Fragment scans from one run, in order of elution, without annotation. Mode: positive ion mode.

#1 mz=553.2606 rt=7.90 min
52.000,62;
119.075,52;
188.986,41;
212.030,50;
266.922,41;
313.198,43;
331.213,53;
331.244,56;
337.203,43;
343.111,47;
349.214,41;
372.270,55;
376.979,56;
379.227,49;
380.270,49;
388.900,64;
390.011,64;
395.100,43;
395.476,44;
396.082,42;
403.173,51;
419.174,100;
427.124,41;
459.264,56;
466.142,42;
545.759,43;
550.613,49;
551.641,49

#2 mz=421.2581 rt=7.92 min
48.977,38;
125.051,37;
135.051,67;
150.962,41;
153.049,100;
163.016,43;
165.082,40;
171.061,41;
171.143,45;
173.010,40;
173.081,44;
179.079,46;
249.139,47;
259.113,59;
291.904,39;
295.197,38;
297.125,50;
299.193,48;
309.133,66;
310.044,58;
310.167,37;
312.906,47;
344.971,45;
355.181,38;
367.195,47;
367.243,50;
383.236,46;
419.331,51

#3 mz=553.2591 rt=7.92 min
119.077,16;
133.086,13;
177.157,16;
185.082,13;
227.024,16;
235.147,13;
244.097,17;
249.133,13;
266.131,13;
269.199,15;
282.020,13;
287.192,16;
296.155,13;
301.211,16;
313.198,15;
314.202,14;
319.201,14;
331.211,30;
337.189,17;
343.122,15;
358.135,13;
358.997,13;
387.305,13;
419.177,33;
485.242,13;
497.116,17;
550.342,14;
553.258,100

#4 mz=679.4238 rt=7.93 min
55.063,6;
133.079,11;
135.104,6;
204.085,7;
264.261,6;
273.252,6;
287.131,7;
306.164,7;
323.173,6;
338.234,7;
347.099,6;
371.275,6;
376.172,7;
393.082,9;
419.816,7;
422.098,6;
438.294,7;
472.235,6;
498.790,6;
525.167,6;
529.306,6;
581.252,8;
637.315,13;
639.319,7;
659.298,8;
660.296,6;
677.273,6;
679.417,100

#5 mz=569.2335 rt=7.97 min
51.920,42;
133.074,44;
138.024,53;
173.074,42;
232.934,39;
234.141,56;
236.127,66;
254.138,45;
279.200,63;
283.137,48;
284.286,52;
284.313,39;
296.141,57;
312.993,51;
314.279,42;
317.217,46;
328.867,47;
347.926,41;
369.128,40;
372.972,40;
397.976,46;
400.978,54;
470.227,50;
478.451,43;
496.974,52;
503.341,52;
512.361,49;
569.229,100

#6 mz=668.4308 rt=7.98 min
117.086,27;
138.048,56;
144.061,26;
168.062,100;
184.069,43;
204.081,92;
255.313,25;
262.248,26;
311.152,24;
325.158,31;
360.136,27;
366.136,43;
385.233,29;
394.748,32;
395.262,37;
411.266,31;
414.734,31;
456.901,29;
536.401,29;
607.470,30;
614.291,25;
628.603,36;
637.307,26;
655.324,31;
657.903,32;
665.462,32;
665.556,31;
666.099,30

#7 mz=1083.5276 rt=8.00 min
119.077,7;
261.244,9;
301.206,7;
314.082,8;
397.195,7;
412.184,9;
421.235,8;
445.365,8;
454.904,7;
513.200,6;
532.272,6;
550.617,8;
553.257,100;
553.308,6;
553.349,9;
554.256,44;
554.357,7;
555.265,13;
556.267,13;
570.233,8;
661.342,7;
674.991,6;
686.160,7;
687.881,7;
691.311,16;
722.513,7;
727.575,7;
1080.213,7

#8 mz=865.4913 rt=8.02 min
250.170,9;
300.250,13;
313.141,9;
368.208,9;
429.660,12;
471.103,12;
473.187,9;
488.165,12;
488.288,9;
504.337,17;
520.854,12;
531.263,11;
544.510,11;
553.255,100;
553.335,12;
554.259,32;
555.261,9;
582.979,10;
594.361,9;
642.477,11;
646.250,10;
691.330,9;
794.561,11;
796.531,8;
826.185,10;
835.285,8;
863.540,11;
863.581,9

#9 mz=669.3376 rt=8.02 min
91.046,19;
99.932,23;
138.050,42;
168.059,31;
175.010,19;
178.786,20;
181.020,27;
184.070,29;
186.066,19;
264.265,100;
265.283,34;
282.282,25;
313.112,27;
335.051,19;
335.214,31;
343.675,20;
351.229,20;
369.178,61;
372.251,22;
389.281,19;
398.219,20;
413.724,21;
557.197,28;
558.208,23;
581.239,30;
613.260,66;
614.265,53;
669.328,82

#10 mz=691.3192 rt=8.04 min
138.043,7;
184.070,15;
184.103,7;
185.071,15;
264.121,6;
265.954,7;
334.207,7;
335.215,33;
336.220,10;
337.273,8;
340.294,6;
349.326,7;
355.069,6;
381.299,14;
403.161,7;
409.276,7;
460.984,7;
463.234,6;
505.346,7;
548.533,7;
557.882,9;
629.409,7;
637.310,9;
679.537,7;
687.605,9;
689.414,6;
689.454,7;
691.314,100

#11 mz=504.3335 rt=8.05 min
121.026,78;
159.974,68;
163.105,75;
171.113,81;
197.080,72;
236.124,82;
254.142,70;
261.187,80;
264.266,100;
265.267,63;
268.974,61;
269.013,67;
285.287,62;
332.166,65;
335.226,70;
336.210,62;
352.782,60;
372.765,96;
378.809,78;
381.276,62;
382.765,81;
392.192,61;
402.965,68;
427.342,62;
446.252,60;
473.668,70;
501.312,60;
502.309,63

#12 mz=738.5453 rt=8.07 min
100.072,19;
101.069,18;
119.075,17;
133.083,25;
184.071,31;
185.066,16;
201.156,16;
203.173,17;
204.178,17;
257.062,17;
270.221,21;
342.227,16;
343.325,20;
361.271,100;
362.278,20;
381.295,97;
382.298,56;
389.316,16;
413.258,17;
425.230,18;
438.756,19;
477.081,16;
558.188,18;
624.332,17;
637.314,20;
663.488,16;
689.902,18;
721.252,33

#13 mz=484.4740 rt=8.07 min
129.050,18;
146.113,15;
163.112,21;
189.036,16;
200.197,28;
206.116,17;
215.080,19;
228.227,100;
229.243,24;
241.211,14;
249.036,17;
254.134,18;
255.227,16;
256.258,43;
257.049,16;
274.078,21;
280.155,22;
281.052,17;
283.264,42;
284.265,23;
308.809,18;
311.288,36;
313.215,17;
326.958,18;
341.238,16;
348.230,17;
371.817,20;
439.940,16

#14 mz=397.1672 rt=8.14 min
133.097,63;
148.113,30;
161.129,32;
164.107,40;
183.116,31;
189.161,28;
190.994,32;
192.934,30;
245.086,33;
245.153,100;
255.994,34;
257.042,29;
266.272,29;
295.125,39;
299.159,33;
306.157,30;
323.227,28;
331.213,33;
332.191,35;
337.201,42;
341.172,33;
365.143,65;
369.240,36;
370.204,70;
370.747,36;
371.261,28;
378.294,29;
387.195,39

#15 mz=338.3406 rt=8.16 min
89.919,33;
97.062,42;
100.072,21;
101.109,37;
107.079,23;
111.072,35;
121.094,36;
125.125,25;
131.000,37;
135.116,42;
139.109,41;
149.120,35;
152.104,34;
156.130,26;
163.153,34;
182.052,37;
185.112,24;
192.095,38;
196.098,35;
203.139,28;
213.130,25;
268.263,21;
272.976,18;
295.194,25;
306.112,21;
313.200,100;
315.240,17;
331.206,21

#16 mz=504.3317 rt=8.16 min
101.875,22;
111.112,21;
162.133,21;
186.085,22;
193.114,20;
196.103,20;
200.199,29;
201.003,25;
245.158,22;
276.119,23;
296.100,23;
304.999,22;
328.781,29;
332.179,34;
337.222,22;
366.755,20;
367.171,25;
379.215,24;
383.271,24;
388.251,24;
390.196,24;
397.270,22;
424.816,22;
444.306,44;
470.322,23;
477.329,22;
501.366,24;
504.327,100

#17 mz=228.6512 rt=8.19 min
45.056,30;
109.092,41;
115.952,14;
117.951,26;
123.111,47;
130.997,100;
134.983,40;
144.133,51;
145.916,41;
149.001,38;
178.837,30;
185.101,29;
189.857,15;
191.139,35;
198.114,25;
202.148,38;
204.147,44;
204.169,11;
214.180,52;
226.137,35;
227.148,33

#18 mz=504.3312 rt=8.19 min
107.046,24;
176.971,20;
188.137,20;
203.136,19;
233.071,23;
237.107,19;
248.129,21;
252.723,19;
253.130,27;
255.129,23;
271.134,23;
303.032,24;
330.171,37;
334.138,28;
350.797,19;
359.238,30;
360.246,20;
366.789,19;
372.769,25;
375.702,22;
377.899,26;
383.399,19;
409.171,23;
420.003,19;
448.347,20;
502.306,40;
502.355,24;
504.334,100

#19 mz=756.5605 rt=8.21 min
104.100,10;
121.094,10;
122.092,10;
128.071,12;
136.121,13;
137.124,11;
161.126,11;
183.931,11;
184.066,100;
185.074,18;
186.074,13;
197.038,11;
205.129,12;
264.258,14;
274.090,19;
301.141,10;
330.268,10;
383.205,10;
413.257,18;
490.106,14;
520.511,13;
551.930,11;
611.545,24;
612.529,16;
613.536,15;
699.430,10;
717.397,15;
756.556,11

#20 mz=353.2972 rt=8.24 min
64.060,26;
109.097,24;
111.054,23;
121.096,20;
124.119,20;
125.040,23;
127.091,24;
184.069,100;
187.107,22;
203.136,23;
254.284,20;
256.261,32;
264.267,67;
265.273,24;
286.279,22;
295.190,23;
296.189,24;
297.712,21;
303.323,19;
311.212,20;
311.703,24;
320.205,36;
331.090,21;
331.222,24;
331.300,20;
333.242,19;
339.729,21;
351.300,20

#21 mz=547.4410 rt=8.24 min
181.073,29;
185.068,21;
189.003,22;
193.051,57;
194.053,25;
207.060,53;
209.043,100;
210.039,40;
211.087,22;
218.784,29;
235.123,21;
272.138,26;
277.140,22;
293.138,38;
295.190,24;
311.120,22;
346.928,22;
362.250,25;
371.257,51;
378.230,31;
395.401,22;
432.242,25;
434.251,26;
461.323,25;
463.330,30;
465.300,23;
473.193,23;
485.330,25

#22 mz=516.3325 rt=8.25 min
123.121,17;
143.987,18;
189.046,18;
211.049,18;
216.132,19;
220.130,18;
248.123,57;
249.127,21;
262.107,18;
266.134,100;
270.146,18;
328.139,19;
343.203,18;
345.179,19;
347.243,26;
360.246,19;
362.220,18;
364.241,17;
366.264,19;
371.253,18;
371.773,21;
373.146,20;
374.265,22;
405.230,29;
416.192,17;
439.732,18;
456.301,27;
457.311,41

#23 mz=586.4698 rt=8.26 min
106.982,15;
109.089,16;
130.994,25;
133.051,15;
135.107,15;
212.126,18;
217.151,19;
226.245,15;
275.235,19;
284.291,69;
285.298,29;
285.324,19;
295.744,15;
302.198,18;
317.174,17;
327.222,17;
329.094,21;
331.210,28;
336.301,17;
339.227,17;
347.232,20;
347.970,17;
368.284,15;
371.265,16;
421.251,26;
422.261,17;
474.213,15;
586.461,100

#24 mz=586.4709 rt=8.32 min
155.008,18;
171.960,15;
172.085,14;
230.992,18;
241.103,18;
263.158,18;
264.997,21;
268.971,17;
284.289,51;
285.292,15;
293.173,16;
302.205,17;
313.197,14;
336.203,21;
350.264,15;
367.254,20;
388.712,14;
389.984,16;
421.249,20;
421.305,15;
422.261,16;
462.698,16;
477.224,18;
515.148,16;
516.323,15;
519.270,25;
584.335,18;
586.468,100

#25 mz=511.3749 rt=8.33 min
102.082,26;
130.969,24;
163.103,25;
220.125,49;
248.125,42;
249.122,32;
256.260,100;
257.261,34;
264.259,26;
266.133,50;
274.274,24;
283.255,70;
312.262,33;
338.216,28;
340.099,25;
347.232,26;
348.735,25;
356.247,34;
368.284,26;
371.226,32;
375.267,32;
377.184,25;
383.271,31;
390.789,27;
413.274,26;
441.205,27;
477.243,24;
508.873,27

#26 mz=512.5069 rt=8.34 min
123.921,16;
177.159,16;
193.122,20;
202.121,25;
205.072,18;
220.130,19;
223.836,22;
226.116,18;
227.105,16;
228.230,17;
230.114,21;
240.779,19;
248.126,17;
256.259,100;
257.262,17;
258.272,21;
264.260,16;
266.129,21;
283.257,83;
284.261,32;
321.216,19;
341.234,16;
372.273,16;
376.242,19;
381.277,20;
404.308,17;
499.158,17;
512.501,60

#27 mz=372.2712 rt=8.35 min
109.093,49;
129.045,39;
144.929,52;
162.939,44;
173.120,45;
194.016,40;
198.961,40;
212.207,42;
261.151,44;
273.113,39;
277.206,44;
281.055,39;
285.001,43;
285.273,42;
319.671,47;
326.964,54;
329.222,42;
337.201,68;
338.232,100;
342.175,46;
347.232,45;
347.734,69;
354.297,40;
355.324,44;
365.198,39;
368.781,38;
369.433,39;
372.271,39

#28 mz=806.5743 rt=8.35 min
129.838,13;
162.899,11;
184.067,100;
191.993,13;
200.130,16;
205.114,11;
220.193,12;
221.127,14;
274.091,15;
301.102,13;
361.261,13;
385.217,12;
387.306,12;
388.297,19;
415.275,11;
417.292,11;
444.203,12;
445.335,12;
461.343,11;
466.223,12;
485.781,15;
522.922,16;
556.900,11;
605.843,13;
648.441,13;
761.005,11;
804.558,13;
806.568,12

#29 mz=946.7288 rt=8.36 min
106.955,33;
245.747,34;
267.266,34;
275.093,49;
301.209,34;
307.125,46;
355.057,32;
362.928,44;
368.418,30;
413.274,29;
453.166,47;
455.269,34;
490.198,34;
515.334,31;
523.919,41;
553.263,61;
566.462,31;
586.881,47;
601.478,39;
604.595,100;
615.983,46;
623.506,37;
627.273,35;
711.239,35;
767.032,31;
929.726,33;
944.709,36;
945.009,35

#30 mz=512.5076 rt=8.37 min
59.915,9;
68.887,7;
95.078,7;
133.077,7;
209.834,8;
219.173,12;
237.006,8;
237.128,7;
241.205,9;
253.153,8;
256.260,100;
257.265,32;
274.270,12;
282.280,8;
283.260,43;
284.259,20;
297.286,8;
302.309,9;
312.304,7;
330.034,10;
339.238,9;
359.235,7;
362.263,11;
382.792,9;
424.464,7;
506.265,9;
510.337,7;
512.501,41

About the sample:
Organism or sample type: Homo sapiens
MS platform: maXis
Study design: Longitudinal sputum samples from cystic fibrosis patients were analysed by LC-MS/MS to see how pulmonary exacerbations change the sputum metabolome. Samples come from several patients across clinical states (exacerbation, treatment, post-treatment, stable).
Extract: ethyl acetate then methanol
Clinical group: cystic fibrosis
Material: sputum
Study: Old Sputum Longitudinal
Accession: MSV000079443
